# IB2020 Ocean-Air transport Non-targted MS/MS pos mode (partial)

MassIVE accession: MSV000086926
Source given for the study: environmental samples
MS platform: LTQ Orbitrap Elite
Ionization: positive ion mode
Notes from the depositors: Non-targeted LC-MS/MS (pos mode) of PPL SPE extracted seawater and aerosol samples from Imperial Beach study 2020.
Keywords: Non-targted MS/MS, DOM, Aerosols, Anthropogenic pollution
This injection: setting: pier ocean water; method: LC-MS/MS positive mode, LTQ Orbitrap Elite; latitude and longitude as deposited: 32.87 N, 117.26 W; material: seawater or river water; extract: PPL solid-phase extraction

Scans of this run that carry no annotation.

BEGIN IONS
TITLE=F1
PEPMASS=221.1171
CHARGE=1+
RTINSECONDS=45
127.1227 2
133.1001 2
135.0807 2
137.0590 3
147.0797 2
147.1159 2
151.0748 2
161.0586 3
161.0955 7
165.0540 36
165.0897 2
175.0742 4
175.0859 3
175.1110 7
179.0691 2
179.1058 31
193.0848 2
193.1213 4
203.0680 5
203.1052 11
203.1428 2
221.1148 100
END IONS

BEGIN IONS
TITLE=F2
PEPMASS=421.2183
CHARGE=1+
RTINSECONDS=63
72.0803 100
126.0555 4
141.0753 2
180.0658 2
211.9716 3
231.1334 22
239.1502 2
268.0927 2
312.9647 2
316.0496 2
329.1084 3
344.0703 2
357.1079 5
361.1052 3
375.0749 3
375.1160 9
377.1337 4
377.1741 2
385.1395 3
393.1298 2
403.1082 14
403.1523 5
END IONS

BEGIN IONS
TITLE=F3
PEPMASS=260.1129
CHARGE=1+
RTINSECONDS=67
125.0589 7
130.0863 6
136.0749 7
152.0701 25
154.0859 11
160.0967 18
161.0920 7
180.0647 11
182.0805 21
184.0959 5
186.0758 15
196.0953 6
200.0910 20
210.0757 14
212.0907 15
214.1067 100
224.0908 27
232.0609 6
232.0968 9
242.1000 16
242.1384 8
245.0887 6
END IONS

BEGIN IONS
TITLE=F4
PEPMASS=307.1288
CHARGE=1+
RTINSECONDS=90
168.0664 1
185.1360 1
205.0863 1
234.0766 1
243.0837 1
245.0925 1
245.1288 1
247.1089 1
261.0912 2
261.1255 3
262.1086 1
263.1027 1
263.1395 2
271.1088 1
279.0999 2
279.1357 1
289.0831 4
289.1192 18
289.1522 1
290.0685 1
290.1049 1
307.1300 100
END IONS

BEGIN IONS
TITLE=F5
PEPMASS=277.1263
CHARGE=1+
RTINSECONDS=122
84.0442 1
120.0802 2
166.0856 2
231.1136 4
232.0951 1
233.1286 1
245.0916 1
249.1232 1
259.1141 54
277.1231 100
END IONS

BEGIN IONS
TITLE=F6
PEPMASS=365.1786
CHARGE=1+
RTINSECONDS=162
333.1446 1
347.1662 39
348.1715 2
365.1755 100
END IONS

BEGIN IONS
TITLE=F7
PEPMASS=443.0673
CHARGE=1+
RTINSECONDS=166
72.0566 7
102.0542 1
185.0916 33
198.1000 1
198.9610 55
200.1152 2
230.0896 2
244.1048 36
245.1125 100
259.1278 5
284.1342 1
285.1439 1
315.1545 9
425.1299 1
443.0616 7
END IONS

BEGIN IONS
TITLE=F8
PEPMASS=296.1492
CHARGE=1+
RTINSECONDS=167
74.0233 1
149.0956 6
160.0753 2
165.0906 10
178.0860 1
191.1061 7
192.1013 4
208.1326 4
222.1116 2
223.1321 4
232.1321 3
236.0903 1
238.1067 10
250.1078 5
250.1430 25
251.1465 1
254.1382 3
264.1217 1
278.1010 4
278.1360 3
278.1780 2
296.1502 100
END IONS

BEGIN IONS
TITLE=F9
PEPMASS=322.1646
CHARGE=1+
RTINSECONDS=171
248.0898 1
258.1119 1
262.1052 1
276.0836 1
276.1218 2
277.1539 1
286.1064 1
290.0980 1
303.1331 1
304.0809 1
304.1181 2
304.1550 1
322.1639 100
END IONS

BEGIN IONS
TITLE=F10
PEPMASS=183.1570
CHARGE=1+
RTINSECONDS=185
105.0327 1
123.0435 2
123.0801 2
125.0589 2
137.0957 2
149.0952 1
151.0385 1
155.0480 1
155.0849 4
165.0906 3
165.1460 100
168.0932 2
183.1574 8
END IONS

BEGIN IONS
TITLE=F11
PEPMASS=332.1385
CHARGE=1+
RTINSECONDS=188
177.0668 92
286.1831 12
287.0797 100
287.1411 15
288.1971 20
314.1079 17
314.1433 25
314.1752 13
END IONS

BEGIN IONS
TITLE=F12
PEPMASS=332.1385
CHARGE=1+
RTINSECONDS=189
174.0748 17
177.0667 73
205.0728 18
258.1136 19
268.0594 29
286.1087 28
286.1436 15
287.0788 100
288.1943 19
289.1517 14
304.1176 32
314.1064 21
314.1415 27
END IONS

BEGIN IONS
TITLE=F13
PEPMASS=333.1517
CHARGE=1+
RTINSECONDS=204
315.1339 1
333.1505 100
END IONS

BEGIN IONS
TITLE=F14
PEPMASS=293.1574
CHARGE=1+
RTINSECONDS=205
105.0331 4
127.1305 1
153.1098 2
171.1203 93
172.1236 7
262.1067 2
275.1463 5
293.1566 100
END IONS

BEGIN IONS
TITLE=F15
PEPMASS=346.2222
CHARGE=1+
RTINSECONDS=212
60.0441 6
102.0545 77
120.0651 66
124.0756 4
133.1017 4
143.0703 4
143.0857 4
147.1165 8
207.1379 6
217.1602 5
219.1384 4
245.1526 9
248.2001 4
263.1638 11
284.2213 14
300.1227 8
302.2327 4
310.2016 11
318.1357 5
328.1251 10
328.1595 11
328.2113 100
END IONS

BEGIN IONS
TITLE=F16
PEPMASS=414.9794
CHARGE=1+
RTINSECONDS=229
52.0779 14
74.9522 17
90.9106 15
95.1057 19
105.0994 16
116.9205 17
128.8804 20
139.1095 17
139.9866 16
150.0539 16
185.0272 33
203.0372 31
348.8678 17
355.1587 29
369.1381 38
369.1718 27
383.1259 19
383.1801 100
397.1273 68
397.1705 61
END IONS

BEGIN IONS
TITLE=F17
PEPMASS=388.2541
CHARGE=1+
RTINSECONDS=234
387.1122 4
388.1348 13
388.1736 26
388.2114 100
388.2530 28
END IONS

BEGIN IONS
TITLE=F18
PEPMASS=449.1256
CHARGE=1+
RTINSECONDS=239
83.9779 1
88.8939 1
132.8951 1
138.8984 1
152.0237 2
177.0670 100
255.0555 3
273.0643 10
303.0852 2
303.2425 1
343.1548 2
371.1592 2
387.1416 2
387.1820 2
393.4364 1
403.1460 2
403.1832 3
405.1473 4
417.1253 2
417.1644 2
431.1288 6
431.1790 5
END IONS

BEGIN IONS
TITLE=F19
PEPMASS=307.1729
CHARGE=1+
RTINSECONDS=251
85.0835 1
105.0331 1
153.1098 1
185.1359 100
186.1393 8
275.1464 1
307.1723 76
END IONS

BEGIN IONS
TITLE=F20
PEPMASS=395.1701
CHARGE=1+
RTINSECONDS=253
271.1311 9
289.1048 9
289.1397 9
299.1279 8
303.1262 9
313.1439 10
317.1420 10
331.1197 10
331.1548 14
335.1153 10
335.1588 10
345.1064 9
345.1455 8
349.1286 11
349.1794 8
351.1388 7
359.1494 14
363.1214 18
363.1555 22
377.1249 15
377.1714 28
395.1733 100
END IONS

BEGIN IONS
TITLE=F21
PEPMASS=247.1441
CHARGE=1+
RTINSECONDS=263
147.0546 3
159.0797 4
159.1166 4
173.0955 4
174.0903 5
187.0742 5
187.1108 8
188.1062 6
201.0901 5
201.1261 7
202.1220 81
204.1375 4
205.1206 4
212.1062 8
215.0827 4
218.1043 4
219.0977 4
229.0980 4
229.1222 4
229.1326 5
230.1168 43
247.1476 100
END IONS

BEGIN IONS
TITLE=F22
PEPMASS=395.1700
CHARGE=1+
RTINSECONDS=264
205.0839 6
271.1319 8
285.1490 8
289.1085 7
299.1266 7
303.0947 7
313.1425 9
317.1036 9
317.1395 10
331.1212 11
331.1521 11
333.1270 7
335.1637 6
349.1277 10
349.1704 8
351.1373 8
359.1509 11
363.1138 13
363.1564 18
377.1196 18
377.1718 17
395.1712 100
END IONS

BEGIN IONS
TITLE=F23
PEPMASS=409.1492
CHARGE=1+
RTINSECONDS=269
182.0802 37
245.1168 27
292.1538 100
299.1288 37
303.1242 35
317.1384 33
327.1236 30
327.1601 35
331.1169 47
331.1573 28
345.1349 40
345.1724 35
347.1477 35
349.1361 51
363.1497 54
363.1949 44
365.1531 38
373.1647 41
377.1285 79
377.1778 38
391.1340 80
391.1902 75
END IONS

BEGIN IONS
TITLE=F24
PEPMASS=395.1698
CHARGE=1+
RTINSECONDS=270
229.1217 40
257.1161 33
271.1308 45
285.1472 41
289.1433 46
299.1265 38
303.1236 45
313.1419 51
317.1058 44
317.1376 50
331.1239 45
331.1546 55
335.1146 39
335.1540 39
349.1234 37
349.1714 58
351.1355 32
359.1488 70
363.1050 53
363.1513 78
377.1136 69
377.1664 100
END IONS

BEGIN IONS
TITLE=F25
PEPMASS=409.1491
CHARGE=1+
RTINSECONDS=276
127.0385 12
175.0070 7
243.0669 7
257.1161 5
261.1305 12
285.1094 5
285.1463 5
303.1198 5
317.1392 6
327.1233 4
331.1201 7
343.0485 7
345.1356 8
345.1700 4
347.1468 6
349.1332 7
363.1475 9
377.1230 10
377.1758 7
391.1328 11
391.1878 11
409.1444 100
END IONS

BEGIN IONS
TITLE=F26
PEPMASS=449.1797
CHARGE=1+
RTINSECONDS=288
137.0956 3
227.1076 3
237.1274 3
279.1377 3
325.1456 3
343.1552 3
357.1702 4
371.1525 3
375.1495 3
385.1646 3
387.1411 3
387.1773 4
389.1610 6
403.1791 4
405.1501 7
405.1916 3
413.1620 3
417.1170 3
417.1608 4
431.1707 13
431.2942 3
449.1858 100
END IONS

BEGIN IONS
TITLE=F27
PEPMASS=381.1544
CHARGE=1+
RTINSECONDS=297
189.1271 41
215.1066 39
233.1167 38
243.1011 38
257.1160 64
261.1110 52
271.0954 40
271.1307 37
275.1237 51
285.1115 50
289.1428 39
299.1268 43
303.1223 75
317.1384 69
321.1376 52
331.1165 40
335.1491 63
345.1340 47
345.1622 38
349.1351 98
363.1408 100
363.1838 44
END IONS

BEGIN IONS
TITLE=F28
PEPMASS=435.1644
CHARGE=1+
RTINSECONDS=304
297.1114 3
297.1476 4
301.1427 3
311.1629 3
315.1572 3
329.1383 5
329.1738 3
343.1537 4
353.1384 3
357.1346 4
371.1490 3
371.1889 5
373.1617 5
375.1449 6
389.1568 6
391.1693 6
399.1852 4
403.1384 8
403.1833 4
417.1491 9
417.1997 7
435.1598 100
END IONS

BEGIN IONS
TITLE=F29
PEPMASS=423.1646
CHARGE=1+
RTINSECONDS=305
253.1203 4
271.1331 5
285.1106 6
289.1401 5
299.1264 6
303.1219 6
317.1377 5
327.1208 5
341.1361 5
341.1714 5
345.1316 10
359.1488 8
361.1578 6
363.1468 7
377.1612 6
379.1714 5
387.1377 6
387.1811 5
391.1364 9
405.1496 12
405.1919 6
423.1593 100
END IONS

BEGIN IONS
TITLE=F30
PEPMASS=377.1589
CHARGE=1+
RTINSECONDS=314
229.1219 3
243.1376 3
253.1220 4
257.1163 4
267.1375 3
271.1320 6
285.1093 3
285.1469 5
299.1265 6
303.1222 3
313.1414 8
313.1776 3
315.1561 3
317.1386 6
331.1527 9
333.1663 3
341.1382 4
341.1702 3
345.1389 5
359.1467 11
359.1848 5
377.1550 100
END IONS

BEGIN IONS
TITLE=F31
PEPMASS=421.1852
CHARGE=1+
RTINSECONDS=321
269.1184 6
297.1111 4
297.1486 5
311.1642 5
315.1591 6
325.1438 7
329.1409 5
339.1599 7
343.1180 7
343.1547 9
357.1698 9
359.1473 5
361.1283 8
361.1692 6
375.1843 8
377.1530 5
385.1614 8
389.1217 9
389.1700 8
403.1283 6
403.1759 13
421.1882 100
END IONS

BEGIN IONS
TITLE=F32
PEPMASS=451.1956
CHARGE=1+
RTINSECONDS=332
173.0957 42
177.0913 36
189.0906 41
229.1224 48
285.1487 36
299.1306 51
327.1575 59
355.1531 52
359.1480 39
369.1723 54
373.1655 47
375.1406 36
387.1818 51
389.1981 50
391.1416 43
405.1905 37
407.1660 44
415.1748 47
419.1247 100
419.1722 68
433.1451 50
433.1877 81
END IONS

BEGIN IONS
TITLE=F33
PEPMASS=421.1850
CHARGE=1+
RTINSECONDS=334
219.1009 7
269.1181 4
297.1477 6
315.1579 7
325.1439 5
329.1383 5
329.1741 4
339.1573 5
343.1169 5
343.1539 6
345.1355 4
357.1694 9
361.1689 7
375.1795 7
377.1569 5
377.1935 5
385.1595 6
389.1179 7
389.1593 8
403.1276 7
403.1759 12
421.1873 100
END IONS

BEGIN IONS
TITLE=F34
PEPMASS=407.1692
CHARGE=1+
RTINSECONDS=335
255.1391 4
269.1173 4
283.1329 5
287.1282 4
301.1435 6
311.1280 5
315.1590 4
325.1432 5
329.1387 6
343.1540 8
343.1910 4
345.1681 5
347.1516 8
361.1656 8
363.1402 4
363.1790 4
371.1441 4
371.1845 5
375.1451 8
389.1541 11
389.2019 6
407.1648 100
END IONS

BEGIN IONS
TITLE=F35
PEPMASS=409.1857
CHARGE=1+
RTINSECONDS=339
189.0918 6
229.1220 7
271.1330 7
285.1125 6
285.1465 6
299.1663 7
303.1238 8
313.1441 7
317.1394 6
327.1604 7
331.1541 12
345.1702 10
349.1216 8
349.1684 7
363.1917 7
365.1570 11
373.1617 7
377.1161 13
377.1593 11
377.2406 7
391.1754 18
409.1867 100
END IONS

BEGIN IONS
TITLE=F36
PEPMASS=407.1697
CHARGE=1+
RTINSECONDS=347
135.0804 4
241.1217 3
283.1327 4
287.1273 4
301.1415 4
311.1254 3
311.1621 3
315.1581 4
329.1362 7
329.1725 3
343.1526 5
343.1873 4
345.1657 4
347.1479 5
357.1317 4
361.1617 8
363.1754 5
371.1454 4
375.1401 8
389.1574 8
389.1978 7
407.1659 100
END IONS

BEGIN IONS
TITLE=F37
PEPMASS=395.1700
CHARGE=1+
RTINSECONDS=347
189.0906 4
203.1060 5
229.1221 5
243.1368 5
257.1162 7
271.1317 6
285.1106 6
289.1418 6
299.1291 6
303.1212 4
317.1380 13
321.1342 4
331.1536 9
333.1673 4
335.1486 10
345.1307 7
349.1732 5
351.1369 5
359.1466 6
363.1404 12
377.1572 12
395.1659 100
END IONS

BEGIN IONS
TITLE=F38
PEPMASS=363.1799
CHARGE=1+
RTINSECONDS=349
243.1011 18
243.1370 19
257.1167 23
257.1531 24
271.1688 21
275.1633 19
285.1110 19
285.1476 35
289.1425 17
299.1286 19
299.1634 41
303.1234 31
303.1586 39
317.1380 27
317.1736 44
319.1497 18
321.1438 27
327.1578 33
331.1171 29
331.1555 17
345.1314 36
345.1682 100
END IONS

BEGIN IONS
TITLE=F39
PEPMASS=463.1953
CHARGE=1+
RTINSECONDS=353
123.0807 4
135.0795 5
165.0914 4
179.1069 4
297.1492 4
325.1444 4
343.1544 5
353.1380 4
353.1758 4
357.1714 4
367.1527 5
381.1675 4
385.1636 5
399.1816 4
401.1952 5
417.1923 7
419.1631 6
419.2092 5
431.1740 9
445.1819 10
445.2256 5
463.1977 100
END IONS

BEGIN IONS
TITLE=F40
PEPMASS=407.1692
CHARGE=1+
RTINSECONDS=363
241.1218 4
269.1186 4
269.1534 4
283.1338 4
287.1259 5
301.1412 5
301.1771 4
311.1609 4
315.1281 4
315.1514 4
329.1367 6
329.1727 4
331.1505 5
343.1522 6
345.1673 4
347.1464 7
361.1628 6
363.1748 7
375.1412 8
389.1529 9
389.1995 7
407.1648 100
END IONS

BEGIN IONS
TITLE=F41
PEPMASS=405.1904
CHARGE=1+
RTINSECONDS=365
285.1094 6
299.1270 5
299.1627 7
309.1467 5
313.1424 6
323.1627 6
327.1215 5
327.1573 10
341.1733 10
343.1490 6
343.1864 6
345.1323 6
345.1686 8
359.1491 6
359.1869 9
361.1602 8
369.1679 7
373.1250 8
373.1640 6
387.1403 6
387.1780 19
405.1941 100
END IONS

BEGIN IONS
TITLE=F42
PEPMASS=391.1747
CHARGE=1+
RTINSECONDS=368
149.0231 6
257.1172 3
271.1324 5
285.1475 6
295.1322 4
299.1271 5
299.1636 4
313.1430 7
327.1580 6
327.1947 4
329.1734 4
331.1536 8
341.1381 3
345.1688 8
347.1454 6
347.1825 4
355.1902 4
359.1091 6
359.1459 7
373.1628 12
373.2003 7
391.1713 100
END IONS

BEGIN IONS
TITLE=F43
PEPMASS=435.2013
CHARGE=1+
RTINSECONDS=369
123.0796 5
165.0900 5
203.1049 5
283.1318 5
311.1624 5
315.1569 5
329.1714 6
339.1562 6
353.1720 5
357.1306 5
357.1689 7
371.1822 5
373.1984 5
375.1418 5
375.1801 8
391.1702 9
399.1761 5
403.1338 10
403.1804 7
417.1442 8
417.1911 12
435.2066 100
END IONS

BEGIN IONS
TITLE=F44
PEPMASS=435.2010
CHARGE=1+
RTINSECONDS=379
123.0797 6
177.0904 5
311.1633 6
315.1225 5
325.1408 7
329.1730 6
339.1586 7
343.1526 7
353.1725 7
357.1303 6
357.1680 7
371.1836 6
373.1638 6
375.1812 9
389.1972 7
391.1683 7
399.1780 6
403.1308 8
403.1759 7
417.1373 6
417.1894 13
435.2045 100
END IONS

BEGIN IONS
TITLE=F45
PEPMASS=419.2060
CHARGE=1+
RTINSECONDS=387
285.1486 6
313.1408 9
323.1567 7
327.1573 7
331.1504 5
341.1355 8
341.1728 11
343.1540 6
345.1682 7
355.1876 10
357.1658 7
359.1481 9
359.1845 6
373.1604 7
373.1995 10
375.1767 11
383.1827 6
387.1389 10
387.1833 9
401.1550 14
401.1939 13
419.2123 100
END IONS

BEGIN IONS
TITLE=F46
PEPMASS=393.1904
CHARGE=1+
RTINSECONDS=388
241.1222 4
255.1364 6
259.1331 4
269.1530 6
273.1114 4
273.1465 4
283.1315 4
287.1624 4
297.1467 6
301.1432 6
315.1210 5
315.1582 10
329.1736 6
333.1323 6
333.1689 8
343.1515 4
347.1843 5
349.1639 6
361.1249 7
361.1623 7
375.1810 9
393.1862 100
END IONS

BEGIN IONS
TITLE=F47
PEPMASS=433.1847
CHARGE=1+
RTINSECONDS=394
135.0808 3
149.0961 3
313.1435 4
323.1631 3
327.1597 3
337.1805 3
355.1538 4
355.1900 3
357.1689 3
359.1476 3
369.1673 4
369.2061 3
371.1848 3
373.1648 5
387.1874 4
387.2130 3
389.1926 6
397.2028 3
401.1567 6
415.1656 6
415.2165 5
433.1805 100
END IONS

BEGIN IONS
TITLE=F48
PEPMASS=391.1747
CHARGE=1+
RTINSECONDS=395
149.0228 8
229.1213 3
271.1316 4
285.1479 5
299.1291 4
299.1602 3
303.1548 3
313.1431 6
313.1784 3
327.1591 4
327.1948 4
329.1734 4
331.1537 6
345.1699 7
345.2061 3
347.1800 5
355.1526 3
355.1891 4
359.1475 9
373.1663 9
373.1980 8
391.1705 100
END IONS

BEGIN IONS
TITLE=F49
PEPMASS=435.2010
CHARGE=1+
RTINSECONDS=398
123.0802 4
161.0957 4
177.0906 4
203.1064 4
301.2160 4
311.1638 5
315.1580 5
325.1419 4
329.1379 4
339.1569 5
343.1572 5
357.1328 4
357.1688 7
371.1850 4
373.1979 4
375.1813 6
389.1961 4
391.1701 7
403.1297 5
403.1758 8
417.1862 7
435.2031 100
END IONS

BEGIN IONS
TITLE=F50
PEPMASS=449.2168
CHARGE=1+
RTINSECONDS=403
135.0792 41
151.0747 44
161.0953 43
165.0899 42
193.0839 42
209.1164 44
213.1270 41
245.1163 43
297.1469 60
325.1416 42
339.1554 41
343.1521 48
353.1715 41
371.1466 44
371.1820 60
373.1584 41
387.1754 55
405.1884 81
413.1918 49
417.1491 100
431.1668 59
431.2089 72
END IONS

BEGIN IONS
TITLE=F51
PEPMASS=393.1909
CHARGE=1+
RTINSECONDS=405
227.1070 4
231.1384 4
255.1377 5
259.1323 5
269.1535 5
283.1326 5
297.1488 6
301.1443 6
315.1232 4
315.1593 10
329.1758 4
333.1324 5
333.1682 6
343.1528 6
347.1846 6
349.1604 5
357.1698 5
361.1259 7
361.1631 10
375.1812 10
383.9990 4
393.1868 100
END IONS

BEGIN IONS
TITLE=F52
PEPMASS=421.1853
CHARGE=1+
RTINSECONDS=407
163.0751 3
255.1366 3
283.1316 3
297.1476 3
301.1428 4
315.1574 3
329.1379 4
333.1674 3
343.1532 4
343.1897 3
345.1669 3
347.1480 3
359.1808 3
361.1658 4
371.1464 3
375.1756 3
377.1973 4
385.1618 3
389.1563 7
403.1695 7
403.2101 3
421.1809 100
END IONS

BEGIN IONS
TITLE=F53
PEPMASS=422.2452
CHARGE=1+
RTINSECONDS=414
265.1039 2
354.2416 4
390.2186 100
422.2484 16
END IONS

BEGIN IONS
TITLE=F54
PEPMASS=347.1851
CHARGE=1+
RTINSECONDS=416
219.0632 24
227.1054 23
227.1417 22
241.1211 30
245.1170 25
255.1003 25
255.1366 26
259.1698 25
269.1163 30
269.1527 44
273.1472 29
273.1857 24
283.1692 40
287.1251 40
287.1636 74
301.1429 24
301.1782 67
311.1623 37
315.1205 33
315.1576 47
329.1377 30
329.1727 100
END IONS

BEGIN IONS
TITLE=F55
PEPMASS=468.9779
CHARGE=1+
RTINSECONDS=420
169.0129 6
174.0672 13
175.0748 5
176.0784 1
186.0155 2
300.9716 1
324.0623 1
326.9505 1
342.0725 1
468.9768 100
END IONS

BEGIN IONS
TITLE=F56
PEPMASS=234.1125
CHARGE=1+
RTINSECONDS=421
56.0493 3
74.0233 4
100.0389 10
133.0641 3
135.0800 35
145.0644 7
145.1008 10
147.0800 19
155.0851 7
156.0563 3
161.0956 35
166.0407 3
173.0957 100
190.0409 16
194.0358 4
198.0460 7
214.0408 15
218.0356 5
219.0793 2
222.0458 18
228.0560 2
234.1137 78
END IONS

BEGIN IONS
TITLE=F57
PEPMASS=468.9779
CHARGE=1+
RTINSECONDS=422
169.0129 6
174.0672 12
175.0748 5
176.0784 1
186.0155 2
300.9713 1
324.0625 1
326.9507 1
342.0725 1
468.9768 100
END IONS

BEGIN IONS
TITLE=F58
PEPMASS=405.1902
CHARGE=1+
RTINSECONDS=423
123.0798 3
157.1005 3
229.1570 4
241.1578 4
267.1369 3
285.1466 3
299.1630 4
313.1414 4
327.1576 5
341.1726 4
345.1313 3
345.1675 5
355.1520 3
359.1828 4
361.1626 4
361.1960 3
369.1682 4
373.1253 8
373.1594 8
387.1762 9
387.2131 4
405.1853 100
END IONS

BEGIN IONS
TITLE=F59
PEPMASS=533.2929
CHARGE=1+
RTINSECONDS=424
109.0645 1
121.1013 1
133.1014 1
147.1169 1
149.0954 1
177.0905 1
177.1267 1
179.1063 1
183.1019 1
187.1119 1
203.1067 1
203.1439 1
207.1023 1
219.1393 1
229.1205 1
269.1522 1
405.2251 2
457.2206 1
461.2711 2
501.2098 2
515.2211 2
533.2951 100
END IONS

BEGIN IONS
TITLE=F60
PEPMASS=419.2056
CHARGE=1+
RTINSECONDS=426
165.0913 4
267.1389 4
295.1703 4
299.1278 4
313.1801 5
323.1643 4
327.1589 6
341.1751 8
343.1514 5
345.1699 4
355.1906 6
359.1535 6
359.1794 6
369.1697 5
373.2016 5
375.1753 6
383.1839 4
387.1384 7
387.1797 7
401.1935 10
401.2324 4
419.2092 100
END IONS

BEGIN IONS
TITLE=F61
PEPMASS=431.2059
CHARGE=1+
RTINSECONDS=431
121.1010 4
161.0961 4
229.1223 4
279.1379 3
297.1851 3
311.1635 5
325.1794 5
339.1941 4
353.1750 6
353.2033 6
367.1888 4
369.2025 3
371.1848 5
385.1967 6
387.1800 6
387.2107 5
399.1396 4
399.1806 7
413.1553 4
413.1926 9
413.2403 6
431.2086 100
END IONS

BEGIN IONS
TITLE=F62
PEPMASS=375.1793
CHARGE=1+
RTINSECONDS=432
247.1299 4
269.1532 3
283.1334 4
283.1671 3
297.1493 5
301.1411 3
301.1790 3
311.1641 4
311.2005 3
315.1245 4
315.1595 7
315.1962 3
329.1747 6
329.2120 3
331.1896 4
339.1957 3
343.1178 3
343.1535 7
343.1909 3
357.1693 9
357.2057 6
375.1778 100
END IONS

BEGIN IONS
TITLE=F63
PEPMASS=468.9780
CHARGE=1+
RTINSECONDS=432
169.0128 5
174.0671 11
175.0749 5
176.0784 1
186.0154 2
300.9710 1
324.0615 1
326.9502 1
327.0486 1
342.0727 1
468.9767 100
END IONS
